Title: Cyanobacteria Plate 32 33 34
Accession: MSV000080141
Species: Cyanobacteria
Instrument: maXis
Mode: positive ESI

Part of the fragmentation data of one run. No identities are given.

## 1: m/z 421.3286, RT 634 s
<peaks>
105.0737 -> 5
127.1472 -> 5
149.0229 -> 73
150.0253 -> 28
167.0324 -> 8
418.3669 -> 6
419.2447 -> 7
421.3288 -> 100
</peaks>

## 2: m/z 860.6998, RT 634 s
<peaks>
315.1547 -> 4
377.2780 -> 4
436.2775 -> 3
441.2969 -> 100
442.3003 -> 40
443.3004 -> 9
449.2820 -> 5
463.2981 -> 3
501.3511 -> 3
520.5055 -> 2
757.5948 -> 9
758.5966 -> 4
858.6586 -> 3
860.7037 -> 17
</peaks>

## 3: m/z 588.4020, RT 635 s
<peaks>
141.1418 -> 5
148.1112 -> 5
392.2400 -> 8
515.3489 -> 5
546.3932 -> 22
547.3929 -> 10
548.3904 -> 6
586.5256 -> 14
588.3999 -> 100
</peaks>

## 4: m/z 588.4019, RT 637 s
<peaks>
161.1320 -> 5
358.2685 -> 7
392.2473 -> 5
515.3478 -> 16
546.3976 -> 24
547.3949 -> 13
548.3867 -> 7
586.4964 -> 10
588.3979 -> 100
</peaks>

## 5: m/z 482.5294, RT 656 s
<peaks>
172.0952 -> 11
226.2513 -> 6
228.2312 -> 4
254.0983 -> 4
254.2840 -> 13
256.2679 -> 4
258.2834 -> 9
282.3130 -> 15
296.3301 -> 5
414.4095 -> 5
441.3060 -> 9
464.5183 -> 11
465.5229 -> 4
480.5192 -> 23
482.5295 -> 100
</peaks>

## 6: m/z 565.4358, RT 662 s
<peaks>
105.0700 -> 24
142.9428 -> 5
150.1335 -> 5
285.2395 -> 6
287.1385 -> 100
288.1403 -> 18
289.1440 -> 7
341.3048 -> 7
342.3136 -> 11
551.5052 -> 6
562.5273 -> 9
563.5265 -> 8
565.4353 -> 16
</peaks>

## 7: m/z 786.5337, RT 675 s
<peaks>
123.0921 -> 14
124.0875 -> 100
125.0847 -> 11
126.0791 -> 5
127.0744 -> 3
134.0949 -> 2
495.2773 -> 3
551.3350 -> 3
663.4531 -> 2
664.4500 -> 3
783.5939 -> 3
786.5401 -> 3
</peaks>

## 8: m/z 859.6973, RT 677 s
<peaks>
181.0467 -> 9
207.1002 -> 7
253.0662 -> 9
267.0877 -> 7
377.2664 -> 18
378.2707 -> 16
391.2773 -> 7
419.3137 -> 6
449.2918 -> 19
450.2929 -> 7
461.3606 -> 8
491.3326 -> 7
501.3515 -> 11
519.3627 -> 8
533.3812 -> 11
547.3875 -> 10
548.4745 -> 8
549.4781 -> 7
551.5016 -> 13
552.5135 -> 11
553.4946 -> 7
645.5055 -> 10
646.5046 -> 11
715.5818 -> 11
757.5988 -> 9
758.5913 -> 7
856.6570 -> 8
859.6969 -> 100
</peaks>

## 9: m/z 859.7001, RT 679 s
<peaks>
181.0504 -> 5
195.0610 -> 7
253.0710 -> 5
272.0480 -> 6
291.1958 -> 7
309.2127 -> 4
377.2652 -> 13
378.2683 -> 8
403.2814 -> 6
449.2821 -> 17
450.2907 -> 8
451.2804 -> 5
461.3579 -> 10
462.3664 -> 8
489.3573 -> 6
534.3784 -> 6
547.4001 -> 5
552.5102 -> 6
573.4821 -> 7
574.4863 -> 4
576.4326 -> 4
585.4606 -> 4
603.4595 -> 11
645.5084 -> 5
757.5938 -> 8
758.6010 -> 5
842.6847 -> 7
859.6995 -> 100
</peaks>

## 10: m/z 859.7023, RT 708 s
<peaks>
135.1186 -> 9
181.0493 -> 14
240.0597 -> 11
253.0687 -> 7
272.0510 -> 7
291.1921 -> 9
309.2017 -> 7
377.2695 -> 24
378.2713 -> 7
391.2880 -> 7
437.3602 -> 7
449.2863 -> 27
450.2921 -> 8
461.3641 -> 10
491.3388 -> 8
505.3464 -> 8
533.3805 -> 10
547.4020 -> 7
548.4746 -> 10
551.5016 -> 8
552.5146 -> 8
575.4292 -> 9
580.3295 -> 8
586.4545 -> 7
589.4408 -> 15
645.5074 -> 14
757.6022 -> 8
859.7023 -> 100
</peaks>

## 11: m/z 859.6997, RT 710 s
<peaks>
181.0479 -> 20
195.0640 -> 11
240.0602 -> 11
291.1932 -> 10
309.1313 -> 10
377.2672 -> 25
378.2724 -> 16
449.2861 -> 24
450.2870 -> 13
461.3601 -> 11
479.3208 -> 8
489.3466 -> 12
492.3522 -> 9
505.3481 -> 9
520.3636 -> 8
521.2482 -> 9
533.3818 -> 10
534.3939 -> 9
553.5165 -> 8
573.4858 -> 11
603.4659 -> 10
604.4637 -> 9
645.5146 -> 16
646.5084 -> 10
673.5385 -> 14
688.5554 -> 9
841.6829 -> 10
859.7000 -> 100
</peaks>

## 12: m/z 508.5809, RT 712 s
<peaks>
254.2871 -> 7
256.2661 -> 8
256.3012 -> 5
257.2669 -> 6
284.2955 -> 6
469.3816 -> 9
506.4676 -> 4
508.5822 -> 100
</peaks>

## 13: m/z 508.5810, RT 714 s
<peaks>
256.2636 -> 6
256.2993 -> 6
270.3149 -> 4
284.2915 -> 11
469.3771 -> 9
470.3874 -> 5
508.5799 -> 100
</peaks>

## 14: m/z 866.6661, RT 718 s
<peaks>
460.2302 -> 2
519.2321 -> 4
533.2554 -> 51
533.3262 -> 3
534.2571 -> 7
592.2706 -> 49
593.2750 -> 100
593.3895 -> 5
594.2780 -> 6
862.7094 -> 3
863.5905 -> 3
866.6686 -> 11
</peaks>

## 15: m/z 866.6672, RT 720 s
<peaks>
517.2349 -> 3
533.2537 -> 55
533.3146 -> 7
534.2530 -> 6
565.2830 -> 4
591.2545 -> 4
592.2640 -> 47
593.2746 -> 100
593.3694 -> 4
594.2729 -> 6
863.5732 -> 5
866.6702 -> 13
</peaks>

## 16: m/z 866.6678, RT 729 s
<peaks>
459.2224 -> 4
519.2415 -> 7
533.2549 -> 55
534.2477 -> 6
592.2648 -> 51
593.2759 -> 100
594.2808 -> 8
862.7158 -> 5
863.5689 -> 6
866.6736 -> 14
</peaks>

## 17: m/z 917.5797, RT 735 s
<peaks>
493.2687 -> 6
503.2556 -> 6
506.3064 -> 9
547.2370 -> 10
551.2639 -> 100
552.2721 -> 56
553.2735 -> 35
554.2941 -> 8
579.2635 -> 7
590.2654 -> 9
605.2770 -> 9
607.2560 -> 15
608.2585 -> 10
621.2343 -> 7
622.2814 -> 6
637.3030 -> 17
639.2808 -> 42
640.2848 -> 18
830.5634 -> 7
831.5779 -> 5
915.5938 -> 20
917.5783 -> 65
</peaks>

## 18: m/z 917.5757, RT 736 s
<peaks>
535.2633 -> 5
551.2648 -> 93
552.2678 -> 62
552.3399 -> 5
553.2718 -> 21
554.2823 -> 8
554.4113 -> 10
565.2495 -> 6
579.2636 -> 11
580.2642 -> 7
591.2517 -> 9
607.2511 -> 12
608.2462 -> 6
637.3076 -> 14
638.2823 -> 9
639.2754 -> 17
639.3683 -> 6
640.2900 -> 12
913.5648 -> 6
914.5561 -> 7
915.5858 -> 18
915.7039 -> 6
917.5739 -> 100
</peaks>
